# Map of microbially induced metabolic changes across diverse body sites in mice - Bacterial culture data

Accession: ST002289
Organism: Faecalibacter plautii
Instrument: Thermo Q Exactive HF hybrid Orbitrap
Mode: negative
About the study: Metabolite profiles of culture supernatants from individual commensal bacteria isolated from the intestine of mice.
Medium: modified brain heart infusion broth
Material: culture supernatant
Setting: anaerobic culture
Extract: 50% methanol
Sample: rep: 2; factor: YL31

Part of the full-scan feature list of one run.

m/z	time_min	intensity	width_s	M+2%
594.250	8.24	3.8e4	3	-
576.268	8.24	2.3e4	5	-
277.121	8.24	2.1e4	3	-
543.276	8.24	1.5e4	4	-
366.129	8.24	1.2e4	5	-
148.061	8.24	1.1e4	3	-
601.297	8.24	1.1e4	8	-
308.124	8.25	1.1e5	3	-
251.077	8.25	1.1e4	4	-
302.134	8.26	1.0e5	5	-
318.166	8.26	5.9e4	3	-
102.948	8.26	4.2e4	4	-
116.920	8.26	3.8e4	5	-
502.773	8.26	3.8e4	4	-
257.074	8.26	2.8e4	4	-
294.108	8.26	1.6e4	3	-
241.118	8.26	1.2e4	11	-
178.071	8.26	1.2e4	9	-
160.841	8.27	1.0e5	4	-
346.160	8.27	1.0e5	6	-
132.867	8.27	1.0e5	3	-
331.161	8.27	6.3e4	4	-
134.864	8.27	5.4e4	3	-
134.865	8.27	3.8e4	3	-
171.077	8.27	3.2e4	3	-
442.229	8.27	3.1e4	8	-
420.197	8.27	1.7e4	5	-
429.197	8.27	1.6e4	7	-
477.281	8.27	1.4e4	3	-
740.321	8.27	1.4e4	5	-
224.077	8.27	1.3e4	7	-
328.111	8.29	3.8e4	2	-
569.292	8.29	3.5e4	4	-
167.996	8.29	1.5e4	4	-
263.069	8.30	3.3e4	4	-
232.025	8.30	2.1e4	3	-
358.172	8.30	1.6e4	4	-
573.265	8.30	1.3e4	10	-
559.271	8.31	1.1e5	3	-
286.139	8.31	1.4e4	4	-
332.145	8.32	8.2e4	6	-
245.970	8.32	7.4e4	2	-
514.249	8.32	5.5e4	3	-
236.014	8.32	4.7e4	4	-
147.042	8.32	3.9e4	3	-
165.018	8.32	3.1e4	3	-
406.181	8.32	2.9e4	4	-
309.108	8.32	2.7e4	3	-
171.910	8.32	2.2e4	2	-
594.251	8.32	2.1e4	3	-
431.150	8.32	1.8e4	2	-
407.165	8.32	1.8e4	2	-
259.129	8.32	1.7e4	4	-
445.192	8.32	1.6e4	7	-
129.019	8.32	1.5e4	3	-
230.006	8.32	1.4e4	3	-
417.197	8.32	1.4e4	3	-
361.171	8.32	1.2e4	5	-
470.223	8.32	1.2e4	4	-
147.029	8.32	1.2e4	4	-
405.205	8.32	1.2e4	3	-
645.308	8.32	1.1e4	5	-
573.287	8.32	1.1e4	3	-
359.192	8.32	1.1e4	3	-
685.316	8.33	8.3e4	3	-
360.140	8.33	8.2e4	3	-
341.181	8.33	7.0e4	7	-
245.042	8.33	6.2e4	3	-
373.171	8.33	6.0e4	4	-
290.134	8.33	5.7e4	3	-
188.103	8.33	3.7e4	2	-
463.148	8.33	3.6e4	2	-
371.192	8.33	3.1e4	3	-
489.200	8.33	2.8e4	3	-
500.234	8.33	2.0e4	4	-
295.092	8.33	1.9e4	3	-
501.229	8.33	1.9e4	3	-
384.097	8.33	1.7e4	2	-
335.144	8.33	1.3e4	4	-
443.213	8.33	1.2e4	3	-
433.192	8.33	1.2e4	6	-
317.145	8.35	6.2e4	3	-
216.098	8.35	5.6e4	4	-
502.213	8.35	4.1e4	3	-
304.150	8.35	2.9e4	4	-
428.213	8.35	2.8e4	4	-
287.135	8.35	2.4e4	5	-
380.229	8.35	2.3e4	5	-
213.048	8.35	2.1e4	3	-
296.064	8.35	2.0e4	13	-
365.155	8.35	1.4e4	4	-
340.197	8.35	1.3e4	4	-
164.835	8.36	7.9e4	4	-
102.948	8.36	6.8e4	3	-
172.867	8.36	6.4e4	3	-
180.899	8.36	6.4e4	4	-
187.941	8.36	5.5e4	5	-
604.245	8.36	5.2e4	4	-
136.909	8.36	4.5e4	4	-
132.867	8.36	4.2e4	3	-
431.176	8.36	3.8e4	4	-
188.932	8.36	3.1e4	4	-
258.915	8.36	3.1e4	4	-
181.071	8.36	2.3e4	3	-
144.943	8.36	2.1e4	3	-
232.931	8.36	2.1e4	5	-
390.869	8.36	1.9e4	5	-
189.931	8.36	1.8e4	4	-
362.874	8.36	1.8e4	3	-
336.130	8.36	1.7e4	4	-
182.896	8.36	1.7e4	4	-
187.006	8.36	1.6e4	6	-
347.156	8.36	1.3e4	3	-
299.918	8.36	1.3e4	7	-
457.192	8.36	1.3e4	6	-
191.928	8.36	1.2e4	2	-
444.208	8.36	1.1e4	7	-
272.124	8.36	1.1e4	5	-
387.187	8.37	5.0e4	3	-
157.011	8.37	3.1e4	6	-
573.250	8.37	2.9e4	3	-
572.266	8.37	1.7e4	3	-
84.990	8.37	1.7e4	6	-
335.132	8.37	1.3e4	4	-
113.008	8.37	1.2e4	7	-
112.963	8.37	1.1e4	8	-
618.260	8.38	9.7e4	2	-
174.088	8.38	9.1e4	2	-
304.033	8.38	6.9e4	3	-
613.264	8.38	4.5e4	4	-
503.160	8.38	4.5e4	3	-
131.082	8.38	4.2e4	3	-
628.307	8.38	3.5e4	5	-
547.224	8.38	3.0e4	4	-
243.059	8.40	7.5e4	3	-
145.098	8.40	2.9e4	5	-
306.093	8.40	2.8e4	8	-
478.676	8.40	2.6e4	2	-
188.103	8.40	2.5e4	3	-
288.119	8.40	2.4e4	5	-
540.276	8.40	1.8e4	4	-
463.265	8.40	1.1e4	3	-
511.212	8.40	1.1e4	2	-
389.166	8.40	1.1e4	5	-
284.135	8.41	4.8e4	2	-
660.309	8.41	3.7e4	5	-
566.748	8.41	3.6e4	3	-
273.069	8.41	2.6e4	3	-
310.101	8.41	1.4e4	3	-
586.282	8.42	5.3e4	4	6
461.187	8.42	4.4e4	5	-
456.208	8.42	1.7e4	5	-
115.897	8.42	1.6e4	22	-
371.265	8.42	1.6e4	3	-
100.914	8.42	1.5e4	5	-
115.944	8.42	1.2e4	20	-
117.919	8.44	5.5e4	9	-
630.305	8.44	3.3e4	2	-
100.926	8.44	3.3e4	4	-
172.946	8.44	2.8e4	14	-
171.006	8.44	2.7e4	4	-
318.129	8.44	2.4e4	6	-
169.952	8.44	1.4e4	14	-
210.087	8.45	9.1e4	3	-
746.353	8.45	9.1e4	4	-
203.066	8.45	8.5e4	5	-
332.145	8.45	6.1e4	3	-
403.182	8.45	5.8e4	3	-
301.129	8.45	4.3e4	3	-
676.303	8.45	2.6e4	3	-
358.172	8.45	1.6e4	3	-
296.085	8.45	1.4e4	3	-
326.182	8.45	1.2e4	4	-
202.082	8.46	1.1e5	4	-
464.122	8.46	6.5e4	3	-
260.087	8.46	5.1e4	3	-
503.160	8.46	4.1e4	4	-
432.184	8.46	3.9e4	2	-
365.195	8.46	3.8e4	2	-
722.298	8.46	3.2e4	3	-
488.198	8.46	2.1e4	8	-
385.255	8.46	1.4e4	3	-
100.914	8.46	1.4e4	10	-
276.119	8.47	4.7e4	5	-
285.101	8.47	3.5e4	2	-
433.192	8.47	3.2e4	3	-
357.249	8.47	2.3e4	3	-
435.234	8.47	1.7e4	5	-
306.075	8.47	1.5e4	3	-
306.129	8.47	1.4e4	4	-
547.224	8.49	7.2e4	2	-
274.103	8.49	6.5e4	4	-
346.124	8.49	5.5e4	3	-
460.203	8.49	3.3e4	3	-
102.948	8.49	3.1e4	4	-
526.249	8.49	2.7e4	3	-
594.250	8.49	2.1e4	11	-
487.214	8.49	1.8e4	3	-
258.915	8.49	1.2e4	2	-
465.244	8.49	1.2e4	2	-
557.255	8.49	1.2e4	3	-
338.182	8.50	5.7e4	5	-
357.176	8.50	3.1e4	2	-
368.192	8.50	2.8e4	4	-
544.224	8.50	2.3e4	3	-
367.070	8.50	1.9e4	3	-
543.240	8.50	1.5e4	4	-
587.266	8.50	1.5e4	4	-
395.203	8.51	1.0e5	3	-
324.166	8.51	6.6e4	5	-
354.177	8.51	5.6e4	6	-
311.036	8.51	5.4e4	5	-
262.103	8.51	3.6e4	3	-
185.056	8.51	3.0e4	5	-
304.114	8.51	2.2e4	7	-
373.208	8.51	1.9e4	4	-
691.232	8.51	1.5e4	3	-
201.124	8.51	1.3e4	6	-
343.208	8.51	1.1e4	5	-
286.187	8.52	1.0e5	3	-
88.040	8.52	8.2e4	5	-
188.067	8.52	2.7e4	3	-
292.114	8.52	2.0e4	2	-
317.124	8.52	2.0e4	3	-
341.145	8.52	1.9e4	4	-
200.017	8.52	1.8e4	4	-
259.103	8.52	1.8e4	4	-
273.119	8.52	1.6e4	4	-
115.003	8.52	1.4e4	5	-
329.145	8.52	1.3e4	4	-
218.077	8.54	5.9e4	3	-
396.187	8.54	5.8e4	3	-
404.129	8.54	2.6e4	2	-
433.156	8.54	2.5e4	4	-
429.197	8.54	2.1e4	3	-
523.323	8.54	2.0e4	4	-
332.108	8.54	1.4e4	5	-
257.124	8.55	7.5e4	5	-
559.234	8.55	6.7e4	3	-
78.959	8.55	3.3e4	4	-
290.098	8.55	3.3e4	4	-
543.687	8.55	3.1e4	3	-
238.993	8.55	2.7e4	4	-
453.208	8.55	1.8e4	5	-
345.140	8.55	1.3e4	5	-
147.029	8.56	2.7e4	5	-
236.022	8.56	2.2e4	4	-
331.124	8.56	1.6e4	4	-
430.229	8.56	1.1e4	5	-
575.229	8.57	1.0e5	3	-
423.161	8.57	8.3e4	3	-
395.203	8.57	6.0e4	3	-
253.986	8.57	6.0e4	3	-
222.049	8.57	5.5e4	3	-
191.986	8.57	3.5e4	3	-
215.066	8.57	3.5e4	4	-
444.227	8.57	3.3e4	3	-
310.151	8.57	2.8e4	3	-
155.059	8.57	2.8e4	3	-
93.045	8.57	2.7e4	3	-
333.140	8.57	2.7e4	3	-
209.997	8.57	2.5e4	3	-
420.233	8.57	2.5e4	4	-
309.004	8.57	2.3e4	3	-
381.187	8.57	1.4e4	5	-
388.146	8.57	1.2e4	2	-
251.070	8.57	1.1e4	3	-
174.101	8.59	8.6e4	2	-
156.077	8.59	6.3e4	2	-
219.109	8.59	5.6e4	2	-
203.928	8.59	3.3e4	12	-
114.949	8.59	2.5e4	11	-
698.309	8.59	1.6e4	4	-
159.938	8.59	1.6e4	12	-
289.114	8.59	1.4e4	6	-
200.934	8.59	1.4e4	12	-
374.130	8.60	7.1e4	2	-
644.306	8.60	5.7e4	3	-
146.923	8.60	4.8e4	106	-
382.171	8.60	1.7e4	7	-
359.228	8.60	1.2e4	6	-
488.198	8.61	8.8e4	3	-
117.919	8.61	5.8e4	8	-
243.061	8.61	2.5e4	4	-
267.010	8.61	1.3e4	4	-
347.119	8.61	1.3e4	8	-
297.021	8.61	1.2e4	3	-
115.897	8.61	1.2e4	19	-
100.926	8.62	4.7e4	15	-
333.058	8.62	4.4e4	3	-
404.140	8.62	3.2e4	2	-
335.156	8.62	3.1e4	4	-
270.156	8.62	2.5e4	3	-
331.197	8.62	1.9e4	2	-
119.924	8.62	1.9e4	20	-
491.161	8.62	1.5e4	3	-
348.103	8.62	1.4e4	5	-
322.043	8.64	1.0e5	4	-
264.145	8.64	6.8e4	3	-
255.109	8.64	5.5e4	4	-
224.067	8.64	5.1e4	3	-
192.928	8.64	4.9e4	43	-
389.130	8.64	4.1e4	3	-
317.145	8.64	3.8e4	4	-
171.040	8.64	3.5e4	2	-
462.182	8.64	2.4e4	2	-
406.218	8.64	2.0e4	4	-
361.135	8.64	1.8e4	3	-
704.235	8.64	1.5e4	2	-
325.023	8.64	1.1e4	2	-
244.140	8.65	6.5e4	3	-
100.926	8.65	4.0e4	5	-
362.049	8.65	1.5e4	4	-
373.208	8.65	1.5e4	6	-
211.083	8.66	8.9e4	2	-
171.910	8.66	3.5e4	12	-
274.151	8.66	2.7e4	3	-
175.957	8.66	2.2e4	20	-
443.630	8.66	2.2e4	5	-
620.214	8.66	2.0e4	4	-
201.051	8.66	2.0e4	3	-
219.061	8.66	1.9e4	3	-
318.129	8.66	1.9e4	3	-
172.061	8.66	1.1e4	2	-
282.119	8.66	1.1e4	3	-
241.093	8.68	6.8e4	3	-
230.125	8.68	6.3e4	2	-
247.056	8.68	4.1e4	3	-
260.135	8.68	4.0e4	2	-
260.087	8.68	3.9e4	3	-
300.048	8.68	2.5e4	4	-
97.931	8.68	2.3e4	23	-
549.214	8.68	2.0e4	3	-
268.104	8.68	1.9e4	3	-
157.967	8.68	1.9e4	23	-
245.946	8.68	1.8e4	8	-
259.021	8.68	1.7e4	5	-
100.915	8.68	1.4e4	8	-
100.952	8.68	1.4e4	8	-
312.130	8.68	1.3e4	3	-
597.190	8.68	1.2e4	3	-
239.015	8.69	8.9e4	4	-
260.124	8.69	1.9e4	4	-
83.931	8.69	1.2e4	8	-
189.920	8.69	1.2e4	7	-
102.932	8.70	8.2e4	22	-
117.919	8.70	7.9e4	6	-
142.928	8.70	7.2e4	22	-
129.936	8.70	7.1e4	5	-
145.931	8.70	5.4e4	21	-
114.988	8.70	5.1e4	3	-
226.965	8.70	4.0e4	3	-
128.928	8.70	3.8e4	11	-
174.925	8.70	2.5e4	6	-
102.988	8.70	1.8e4	2	-
163.897	8.70	1.7e4	5	-
160.935	8.70	1.6e4	5	-
177.902	8.70	1.3e4	5	-
119.907	8.70	1.3e4	4	-
174.933	8.70	1.2e4	11	-
246.072	8.70	1.2e4	3	-
171.931	8.70	1.2e4	6	-
84.938	8.70	1.1e4	13	-
289.032	8.70	1.1e4	5	-
302.146	8.71	3.0e4	3	-
283.103	8.71	2.9e4	5	-
217.118	8.71	2.8e4	3	-
521.737	8.71	1.5e4	4	-
202.957	8.71	1.4e4	10	-
331.161	8.73	3.5e4	4	-
540.169	8.73	1.5e4	3	-
134.864	8.74	1.8e4	4	-
621.198	8.75	3.8e4	3	-
145.014	8.75	3.1e4	6	-
210.949	8.75	2.1e4	3	-
228.063	8.75	1.3e4	4	-
198.894	8.75	1.3e4	6	-
229.951	8.75	1.2e4	31	-
288.108	8.75	1.2e4	7	-
292.922	8.76	8.8e4	3	-
229.936	8.76	8.6e4	4	-
216.927	8.76	7.3e4	4	-
296.819	8.76	6.2e4	3	-
226.829	8.76	5.9e4	5	-
188.941	8.76	4.4e4	5	-
243.930	8.76	4.4e4	4	-
203.103	8.76	3.2e4	3	-
237.896	8.76	2.6e4	4	-
241.891	8.76	2.6e4	6	-
382.075	8.76	2.5e4	4	-
180.930	8.76	2.3e4	6	-
80.963	8.76	2.0e4	5	-
186.933	8.76	1.7e4	4	-
314.904	8.76	1.6e4	3	-
185.946	8.76	1.6e4	4	-
288.130	8.76	1.6e4	4	-
294.870	8.76	1.2e4	2	-
195.886	8.76	1.2e4	3	-
198.917	8.76	1.2e4	4	-
390.869	8.76	1.1e4	5	-
